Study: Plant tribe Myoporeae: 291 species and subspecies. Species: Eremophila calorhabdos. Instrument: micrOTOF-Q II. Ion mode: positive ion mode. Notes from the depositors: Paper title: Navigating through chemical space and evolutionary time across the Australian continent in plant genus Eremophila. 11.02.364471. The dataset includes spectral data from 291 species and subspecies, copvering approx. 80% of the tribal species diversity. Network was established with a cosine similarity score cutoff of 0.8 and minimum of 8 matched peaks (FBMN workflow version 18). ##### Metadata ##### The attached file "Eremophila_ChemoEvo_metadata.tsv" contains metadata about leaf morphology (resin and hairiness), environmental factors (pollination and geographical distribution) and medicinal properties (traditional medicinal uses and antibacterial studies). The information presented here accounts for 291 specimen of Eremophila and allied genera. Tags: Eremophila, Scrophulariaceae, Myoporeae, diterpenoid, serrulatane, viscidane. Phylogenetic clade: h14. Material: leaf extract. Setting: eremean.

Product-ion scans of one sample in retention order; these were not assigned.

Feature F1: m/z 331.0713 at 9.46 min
315.052 (100), 229.122 (70), 316.062 (54), 145.063 (53), 159.079 (48), 270.051 (39), 230.053 (28), 245.113 (24), 95.085 (23), 227.101 (23), 213.123 (20), 195.082 (20), 171.080 (18), 257.122 (18), 69.068 (18), 243.104 (18), 203.069 (16), 297.179 (16), 224.153 (15), 301.050 (15), 315.199 (15), 286.046 (15), 213.082 (14), 268.215 (14), 71.085 (14), 211.107 (14), 181.095 (14), 302.040 (14), 317.081 (14), 241.122 (13), 246.105 (13), 185.093 (13), 301.103 (13), 298.053 (13), 81.069 (12), 246.025 (12)

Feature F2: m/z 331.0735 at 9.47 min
229.119 (100), 315.049 (90), 316.057 (81), 315.199 (34), 245.110 (31), 270.060 (26), 317.054 (23), 297.185 (23), 159.083 (22), 145.065 (21), 211.117 (21), 227.109 (20), 239.102 (19), 209.097 (16), 329.165 (16), 69.070 (14), 297.144 (13), 200.114 (13), 81.067 (12), 199.108 (12), 217.043 (12), 189.054 (12), 185.095 (12), 302.048 (12), 178.029 (11), 213.088 (11), 315.123 (11), 201.057 (11), 241.120 (11), 197.091 (11), 213.125 (11), 299.036 (11), 163.074 (11), 60.973 (10), 273.100 (10), 173.066 (10)

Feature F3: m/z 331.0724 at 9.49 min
229.123 (100), 245.118 (50), 316.055 (43), 315.051 (37), 227.105 (29), 315.199 (23), 270.062 (21), 213.095 (18), 287.054 (13), 159.081 (13), 215.111 (12), 241.124 (11), 203.070 (10), 297.187 (10), 230.125 (10), 258.129 (9), 189.053 (9), 179.083 (8), 209.100 (8), 177.058 (8), 171.080 (8), 169.132 (7), 199.110 (7), 109.107 (6), 301.028 (6), 317.072 (6), 197.096 (6), 145.070 (6), 217.111 (6), 232.106 (6), 157.062 (6), 183.122 (5), 201.060 (5), 223.109 (5), 111.110 (5), 279.174 (5)

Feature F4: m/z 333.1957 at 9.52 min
229.124 (100), 245.120 (62), 227.105 (34), 297.185 (34), 315.195 (30), 213.093 (24), 230.130 (23), 241.120 (18), 228.107 (17), 209.096 (15), 195.082 (14), 199.082 (14), 215.121 (12), 211.112 (11), 223.113 (11), 69.069 (10), 232.108 (10), 145.088 (10), 181.102 (10), 331.075 (9), 316.196 (9), 159.075 (9), 255.139 (8), 83.084 (8), 217.129 (7), 145.064 (7), 317.194 (7), 189.061 (7), 231.114 (7), 201.090 (7), 331.179 (6), 188.092 (6), 200.086 (6), 254.133 (6), 208.088 (6), 129.069 (6)

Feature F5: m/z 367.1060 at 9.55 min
149.024 (100), 135.046 (49), 339.083 (18), 201.060 (15), 215.073 (13), 189.053 (13), 151.039 (9), 229.125 (8), 165.054 (7), 296.065 (6), 307.098 (6), 217.078 (5), 245.108 (5), 60.888 (5), 136.075 (5), 277.078 (5), 323.080 (5), 161.055 (5), 309.079 (5), 293.092 (5), 245.077 (5), 59.071 (4), 261.075 (4), 316.217 (4)

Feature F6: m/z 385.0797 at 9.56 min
137.061 (100), 165.055 (49), 135.043 (47), 149.022 (45), 181.050 (34), 151.041 (32), 189.054 (27), 131.050 (25), 167.069 (22), 192.043 (20), 161.058 (17), 151.073 (14), 173.058 (10), 355.114 (10), 179.036 (10), 203.068 (9), 291.071 (9), 202.062 (6), 177.059 (6), 219.061 (6), 263.071 (6), 321.081 (6), 205.088 (6), 143.047 (5), 190.055 (5), 103.056 (5), 123.041 (5), 187.073 (5), 138.063 (5), 182.049 (5), 293.098 (4), 201.049 (4), 150.028 (4), 193.049 (4), 349.097 (4), 136.047 (4)

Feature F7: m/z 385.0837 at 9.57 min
137.060 (100), 165.054 (53), 135.044 (45), 151.038 (40), 149.025 (40), 189.055 (35), 131.050 (30), 151.074 (26), 181.052 (22), 192.042 (21), 179.036 (18), 355.119 (16), 161.061 (16), 263.078 (14), 201.055 (11), 173.063 (10), 219.073 (10), 167.070 (10), 291.070 (9), 138.064 (8), 191.066 (7), 203.071 (7), 205.083 (6), 367.123 (6), 293.079 (6), 143.047 (6), 123.046 (5), 177.053 (5), 321.116 (5), 349.110 (5), 136.045 (5), 177.091 (5), 176.047 (5), 321.079 (5), 137.018 (4), 162.062 (4)

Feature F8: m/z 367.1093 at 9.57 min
149.024 (100), 135.045 (53), 339.082 (13), 201.059 (12), 293.081 (10), 151.039 (10), 215.071 (9), 291.105 (8), 217.048 (8), 187.077 (8), 276.080 (8), 203.068 (7), 319.097 (7), 349.094 (7), 277.091 (7), 245.086 (6), 324.088 (6), 189.048 (6), 247.072 (6), 67.062 (6), 165.048 (6), 217.089 (5), 322.113 (5), 307.100 (5), 161.060 (4), 306.080 (4), 279.096 (4), 265.080 (4), 170.075 (4), 189.105 (4), 93.030 (4), 227.084 (4), 261.075 (4)

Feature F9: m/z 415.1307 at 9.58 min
165.055 (100), 181.049 (51), 167.071 (15), 166.060 (12), 182.051 (9), 149.024 (6), 179.036 (6), 235.095 (4), 385.121 (4), 135.047 (3), 193.049 (3), 173.057 (3), 208.079 (3), 205.081 (3), 222.051 (3), 397.127 (3), 369.142 (2), 207.100 (2), 205.154 (2), 155.070 (2), 342.100 (2), 379.115 (2)

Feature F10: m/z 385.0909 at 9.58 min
137.060 (100), 165.055 (76), 149.023 (65), 151.038 (55), 135.045 (50), 151.075 (35), 189.055 (32), 192.042 (26), 131.048 (24), 161.059 (23), 181.048 (19), 173.058 (18), 179.035 (16), 167.070 (15), 263.067 (15), 219.063 (14), 355.117 (11), 166.060 (9), 177.057 (8), 203.067 (8), 321.082 (8), 293.081 (7), 136.048 (7), 201.052 (7), 150.030 (7), 291.071 (6), 123.044 (6), 205.082 (6), 193.045 (6), 143.049 (5), 175.090 (5), 138.068 (5), 264.070 (5), 103.053 (5), 349.113 (5), 190.059 (5)

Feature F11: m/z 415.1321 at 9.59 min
165.055 (100), 181.050 (58), 166.057 (16), 167.070 (16), 149.026 (4), 137.052 (4), 231.069 (4), 243.069 (4), 263.085 (4), 379.119 (4), 233.077 (4), 337.101 (4), 397.137 (4), 151.060 (4), 385.133 (4), 179.036 (3), 203.061 (3), 232.068 (3), 386.128 (3), 135.046 (3), 151.033 (3), 107.046 (3), 312.191 (3), 380.127 (3), 182.056 (3), 111.116 (2), 205.090 (2), 209.066 (2), 342.107 (2), 189.060 (2), 193.055 (2), 215.064 (2), 195.064 (2), 131.057 (2), 236.067 (2)

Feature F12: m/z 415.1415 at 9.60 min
165.055 (100), 181.050 (75), 167.068 (17), 166.059 (12), 182.052 (8), 151.040 (6), 385.123 (6), 195.062 (5), 203.066 (5), 179.040 (4), 149.024 (3), 337.102 (3), 233.080 (3), 369.131 (3), 379.129 (3), 323.090 (3), 336.071 (3), 235.101 (3), 135.043 (3), 219.070 (3), 193.050 (3), 135.086 (3), 323.128 (3), 137.055 (3), 109.068 (2), 153.057 (2), 231.067 (2), 319.083 (2), 233.165 (2), 234.080 (2), 338.131 (2), 222.042 (2), 107.050 (2), 307.103 (2), 342.107 (2)

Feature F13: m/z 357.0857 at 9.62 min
149.023 (100), 123.044 (57), 151.039 (41), 263.066 (34), 135.046 (33), 161.059 (27), 293.074 (23), 150.022 (22), 131.047 (20), 187.044 (15), 291.068 (15), 205.044 (14), 251.067 (13), 115.054 (11), 217.048 (10), 137.061 (10), 173.055 (10), 143.051 (10), 95.058 (10), 163.037 (9), 235.079 (8), 103.061 (8), 124.041 (8), 159.079 (8), 279.066 (7), 189.091 (7), 292.071 (7), 189.057 (7), 136.049 (7), 162.065 (6), 179.033 (6), 293.129 (6), 218.052 (6), 261.071 (6), 326.122 (6), 222.107 (5)

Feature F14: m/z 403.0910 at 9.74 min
149.024 (100), 219.065 (59), 237.075 (34), 189.054 (27), 205.087 (18), 150.027 (15), 173.061 (9), 220.070 (9), 201.058 (8), 161.057 (8), 171.042 (6), 191.066 (5), 202.050 (5), 97.026 (5), 131.052 (5), 145.086 (5), 115.051 (4), 209.092 (4), 151.034 (4), 177.060 (3), 338.129 (3), 144.053 (3), 203.081 (3)

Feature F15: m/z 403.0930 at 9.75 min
149.024 (100), 219.066 (55), 237.078 (39), 189.054 (24), 150.026 (15), 201.052 (10), 238.078 (10), 205.086 (8), 173.057 (8), 220.072 (7), 97.026 (6), 177.057 (5), 161.060 (5), 143.047 (4), 190.057 (4), 121.026 (4), 171.047 (4), 151.041 (4), 107.094 (3), 174.057 (3), 206.095 (3), 165.056 (3), 207.116 (3), 220.136 (3), 132.077 (3), 147.040 (3)

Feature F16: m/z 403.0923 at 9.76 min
149.023 (100), 219.064 (66), 237.075 (48), 189.052 (18), 201.055 (13), 97.028 (9), 150.025 (9), 238.083 (8), 171.044 (7), 161.058 (6), 220.066 (6), 177.053 (4), 173.058 (4), 190.053 (4), 191.071 (4), 151.036 (3), 165.087 (3), 203.065 (3), 143.046 (3), 117.071 (3), 149.105 (3), 205.083 (3), 239.086 (3), 147.044 (3), 219.171 (3), 294.079 (2), 122.031 (2), 69.032 (2), 159.042 (2), 221.059 (2), 238.136 (2), 115.052 (2), 172.054 (2), 189.221 (2), 275.121 (2)

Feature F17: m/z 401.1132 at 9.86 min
177.090 (100), 149.023 (82), 151.076 (17), 135.044 (14), 162.065 (13), 165.056 (11), 201.056 (10), 189.053 (10), 219.068 (10), 219.099 (9), 146.072 (9), 191.112 (8), 150.022 (7), 179.032 (7), 205.099 (7), 237.074 (7), 237.116 (7), 173.058 (7), 335.097 (6), 215.075 (6), 353.102 (6), 231.068 (6), 383.105 (6), 151.035 (6), 249.068 (6), 337.139 (5), 217.087 (5), 277.078 (5), 217.048 (5), 191.077 (5), 271.083 (5), 221.087 (5), 291.092 (4), 309.108 (4), 227.087 (4), 178.096 (4)

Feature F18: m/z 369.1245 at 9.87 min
151.076 (100), 149.023 (21), 135.043 (10), 152.078 (10), 173.058 (6), 339.121 (5), 143.047 (3), 201.051 (3), 203.065 (3), 340.122 (3), 146.028 (2), 150.023 (2)

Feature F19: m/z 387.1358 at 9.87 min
149.023 (100), 131.049 (27), 151.074 (25), 135.041 (23), 165.053 (22), 201.057 (16), 219.068 (15), 151.041 (15), 161.062 (12), 189.058 (11), 150.026 (11), 203.105 (10), 291.065 (10), 192.042 (9), 293.078 (8), 81.033 (7), 308.110 (7), 172.092 (7), 173.056 (7), 136.050 (7), 137.064 (6), 309.110 (6), 339.119 (6), 333.122 (6), 188.084 (6), 292.065 (5), 262.148 (5), 263.068 (5), 123.042 (5), 247.063 (4), 162.053 (4), 236.087 (4), 320.097 (4), 132.053 (4), 328.108 (4), 217.125 (4)

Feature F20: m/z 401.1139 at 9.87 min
177.089 (100), 149.025 (78), 219.071 (17), 219.106 (15), 151.039 (15), 309.120 (14), 191.107 (14), 189.058 (13), 150.026 (12), 162.069 (12), 165.060 (12), 201.053 (10), 189.088 (9), 237.103 (9), 178.095 (8), 308.106 (8), 99.042 (8), 173.063 (8), 175.076 (7), 135.045 (7), 271.095 (7), 146.076 (6), 237.075 (6), 151.078 (6), 131.050 (6), 143.046 (6), 191.068 (5), 353.099 (5), 334.105 (5), 215.067 (5), 247.070 (5), 321.116 (5), 217.053 (5), 353.142 (5), 352.097 (4), 171.053 (4)

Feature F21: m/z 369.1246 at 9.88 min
151.075 (100), 149.024 (18), 135.044 (12), 152.079 (8), 173.059 (6), 201.054 (5), 143.052 (4), 339.127 (4), 165.055 (3), 203.073 (3)

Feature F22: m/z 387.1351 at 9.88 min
149.023 (100), 135.043 (26), 151.076 (24), 203.105 (16), 165.054 (13), 201.051 (12), 189.053 (10), 150.025 (10), 151.037 (10), 161.093 (9), 339.116 (8), 219.065 (8), 81.033 (8), 308.110 (6), 321.114 (5), 131.048 (5), 320.100 (5), 143.047 (4), 173.057 (4), 179.037 (4), 217.086 (4), 333.111 (4), 263.068 (4), 136.053 (4), 152.081 (4), 161.058 (3), 294.076 (3), 167.066 (3), 188.079 (3), 152.040 (3), 190.059 (3), 172.089 (3), 291.064 (3), 213.048 (2), 298.083 (2), 204.111 (2)

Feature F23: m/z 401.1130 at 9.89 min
149.024 (100), 177.091 (67), 162.069 (16), 201.051 (15), 189.095 (14), 189.054 (12), 237.076 (10), 335.089 (10), 150.024 (9), 219.101 (8), 165.056 (8), 151.035 (8), 191.102 (7), 237.110 (7), 173.057 (7), 179.036 (7), 227.019 (6), 306.096 (6), 135.043 (6), 191.064 (6), 245.058 (6), 205.084 (6), 146.073 (6), 217.049 (6), 334.083 (6), 234.078 (5), 305.027 (5), 352.075 (5), 178.096 (5), 383.126 (5), 220.067 (5), 307.099 (5), 219.067 (5), 185.068 (5), 233.088 (5), 337.104 (5)

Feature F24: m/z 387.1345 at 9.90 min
149.023 (100), 151.076 (21), 135.044 (20), 203.105 (18), 165.056 (11), 151.039 (11), 201.054 (10), 150.027 (9), 161.094 (8), 339.122 (7), 219.065 (6), 189.055 (6), 81.034 (6), 308.101 (6), 321.109 (5), 136.051 (5), 217.089 (4), 173.066 (4), 172.088 (4), 309.106 (3), 189.090 (3), 204.111 (3), 333.114 (3), 157.064 (3), 161.059 (3), 298.080 (3), 175.073 (2), 163.040 (2), 188.083 (2), 320.115 (2), 121.029 (2), 323.137 (2), 179.066 (2)

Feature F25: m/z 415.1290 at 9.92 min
149.024 (100), 181.084 (83), 135.044 (68), 219.066 (36), 195.064 (32), 173.059 (30), 189.056 (29), 177.054 (24), 131.049 (20), 385.130 (19), 161.061 (18), 191.075 (17), 217.051 (16), 175.039 (14), 174.057 (14), 165.061 (14), 150.026 (13), 201.052 (12), 169.086 (12), 143.045 (12), 167.067 (12), 179.031 (12), 415.133 (10), 133.063 (10), 207.100 (9), 190.060 (9), 220.070 (8), 136.049 (8), 209.047 (8), 159.043 (8), 182.100 (8), 176.081 (8), 148.045 (8), 301.122 (7), 147.040 (7), 235.116 (7)

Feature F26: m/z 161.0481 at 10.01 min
115.054 (100), 107.050 (47), 91.057 (15), 77.038 (15), 116.057 (15), 79.053 (9), 105.068 (8), 63.034 (7), 133.068 (7), 146.076 (5)

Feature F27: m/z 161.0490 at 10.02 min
115.054 (100), 107.049 (19), 91.053 (14), 103.051 (12), 77.038 (10), 105.070 (10), 68.996 (7), 133.070 (6), 144.055 (6)

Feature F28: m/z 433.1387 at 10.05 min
207.102 (100), 149.022 (46), 176.082 (33), 267.124 (22), 99.043 (17), 192.076 (15), 208.105 (15), 205.090 (13), 179.038 (13), 175.073 (12), 219.066 (12), 249.081 (11), 201.056 (11), 204.074 (10), 221.113 (9), 177.089 (8), 268.125 (7), 237.078 (7), 197.084 (5), 173.063 (5), 189.057 (5), 315.297 (4), 191.067 (4), 190.105 (4), 236.107 (4), 189.193 (4), 150.030 (4), 232.099 (4), 97.027 (4), 81.034 (3), 203.067 (3), 231.067 (3), 188.078 (3), 410.262 (3), 222.167 (3), 165.052 (3)

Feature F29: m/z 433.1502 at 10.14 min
207.103 (100), 176.085 (39), 149.023 (22), 267.123 (22), 177.091 (16), 99.042 (14), 208.106 (14), 192.083 (13), 205.085 (12), 219.103 (12), 249.103 (9), 178.093 (8), 268.127 (6), 221.126 (6), 175.077 (6), 189.087 (6), 203.074 (6), 201.053 (6), 191.063 (5), 204.089 (5), 179.036 (5), 190.111 (4), 231.107 (4), 165.054 (4), 81.032 (4), 219.065 (4), 195.070 (4), 381.111 (3), 211.137 (3), 249.235 (3), 162.072 (3), 221.203 (3), 151.081 (3), 161.064 (3), 236.110 (3)

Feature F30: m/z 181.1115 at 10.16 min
107.085 (100), 93.070 (41), 95.085 (38), 135.114 (36), 105.070 (34), 121.100 (32), 91.053 (27), 79.054 (18), 121.061 (17), 163.110 (17), 81.068 (17), 119.084 (13), 106.077 (12), 67.053 (12), 97.066 (11), 69.069 (10), 65.038 (9), 108.089 (9), 77.042 (8), 145.105 (8), 95.048 (8), 117.067 (7), 135.082 (7), 148.085 (6), 125.057 (6), 111.049 (5)

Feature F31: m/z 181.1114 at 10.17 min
107.086 (100), 93.070 (71), 135.116 (64), 95.085 (47), 121.099 (44), 91.054 (42), 79.054 (35), 105.070 (29), 163.112 (26), 145.102 (25), 67.053 (19), 121.064 (15), 81.071 (11), 77.038 (10), 125.061 (10), 137.130 (8), 136.119 (8), 111.050 (8), 139.083 (8), 95.049 (8), 164.115 (8), 94.077 (8), 69.072 (7), 122.102 (7), 111.087 (7), 97.068 (7), 105.041 (6), 108.089 (6), 133.076 (6), 83.050 (6), 119.085 (6), 146.101 (6), 153.134 (5)

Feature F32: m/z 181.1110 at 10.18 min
107.086 (100), 93.070 (92), 135.117 (73), 121.101 (55), 91.055 (42), 79.054 (34), 95.086 (27), 105.071 (25), 119.081 (24), 163.110 (21), 108.090 (17), 67.053 (16), 121.065 (16), 77.038 (14), 81.074 (13), 139.079 (12), 145.098 (11), 83.048 (10), 97.066 (9), 69.069 (9), 85.065 (9), 122.102 (9), 95.049 (7), 153.126 (7), 111.045 (6), 92.057 (6), 143.089 (6), 125.063 (5), 133.071 (5), 123.081 (5), 120.095 (5), 109.111 (5)

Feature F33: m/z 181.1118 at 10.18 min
107.086 (100), 93.070 (75), 135.119 (74), 95.085 (57), 121.101 (54), 91.053 (48), 79.053 (35), 105.069 (33), 77.037 (28), 121.063 (27), 145.102 (24), 111.040 (20), 69.069 (20), 81.071 (18), 163.111 (18), 97.061 (17), 119.087 (14), 139.078 (12), 107.047 (11), 67.057 (10), 136.121 (10), 125.059 (9), 133.102 (9), 153.130 (9), 83.083 (8), 69.034 (7), 122.069 (7), 83.051 (7), 111.078 (6), 130.078 (6), 94.070 (6), 108.085 (6), 101.061 (6), 164.156 (6), 92.065 (5), 151.080 (5)

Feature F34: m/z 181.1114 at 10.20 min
107.086 (100), 93.070 (70), 121.101 (53), 135.116 (52), 91.054 (35), 79.053 (34), 95.086 (34), 105.071 (22), 163.111 (21), 81.068 (16), 119.086 (14), 77.039 (14), 121.068 (13), 145.102 (12), 69.069 (10), 109.099 (10), 130.076 (9), 107.050 (9), 139.078 (9), 67.054 (7), 117.072 (7), 97.065 (7), 136.124 (7), 69.035 (7), 111.079 (6), 120.094 (6), 95.050 (5), 122.103 (5), 109.064 (5), 123.082 (5), 115.061 (5), 94.077 (5), 91.088 (5), 111.046 (4), 105.044 (4), 108.089 (4)

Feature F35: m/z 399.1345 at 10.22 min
181.086 (100), 201.056 (24), 149.024 (23), 173.062 (14), 135.046 (11), 182.087 (9), 143.051 (9), 369.131 (8), 203.066 (7), 115.054 (6), 150.029 (4), 202.063 (4), 370.130 (4), 338.109 (3), 165.058 (3), 174.060 (3), 179.029 (3), 195.061 (3), 321.163 (3), 150.103 (3), 235.117 (2), 187.074 (2), 151.078 (2), 151.040 (2), 148.046 (2), 166.048 (2), 179.074 (2)

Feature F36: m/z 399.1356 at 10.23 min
181.085 (100), 201.055 (34), 149.024 (27), 173.059 (20), 143.050 (16), 135.045 (13), 182.090 (10), 369.134 (10), 202.056 (10), 203.074 (4), 195.064 (4), 338.116 (4), 174.062 (3), 115.054 (3), 148.053 (3), 370.135 (3), 150.023 (2)

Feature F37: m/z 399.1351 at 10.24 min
181.086 (100), 201.055 (33), 149.024 (22), 173.060 (18), 135.043 (14), 143.049 (14), 182.090 (11), 369.135 (8), 203.070 (4), 202.057 (4), 174.059 (4), 338.115 (3), 150.027 (2), 195.067 (2), 115.055 (2)

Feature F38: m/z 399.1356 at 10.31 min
181.086 (100), 201.055 (28), 149.023 (22), 173.060 (18), 143.049 (14), 135.044 (13), 182.090 (9), 369.133 (8), 203.071 (4), 202.059 (4), 338.116 (3), 195.064 (3), 174.063 (2), 370.135 (2), 115.054 (2)

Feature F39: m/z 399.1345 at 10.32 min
181.086 (100), 201.054 (30), 149.024 (20), 173.060 (19), 143.049 (14), 135.044 (11), 182.090 (9), 369.133 (7), 203.069 (5), 202.058 (3), 338.111 (2), 195.065 (2), 370.134 (2)

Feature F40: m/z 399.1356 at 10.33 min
181.086 (100), 201.056 (27), 149.024 (22), 173.060 (18), 143.050 (13), 135.045 (13), 182.089 (10), 369.134 (8), 203.070 (6), 202.058 (3), 338.119 (3), 195.064 (2), 174.064 (2), 370.138 (2), 151.075 (2)
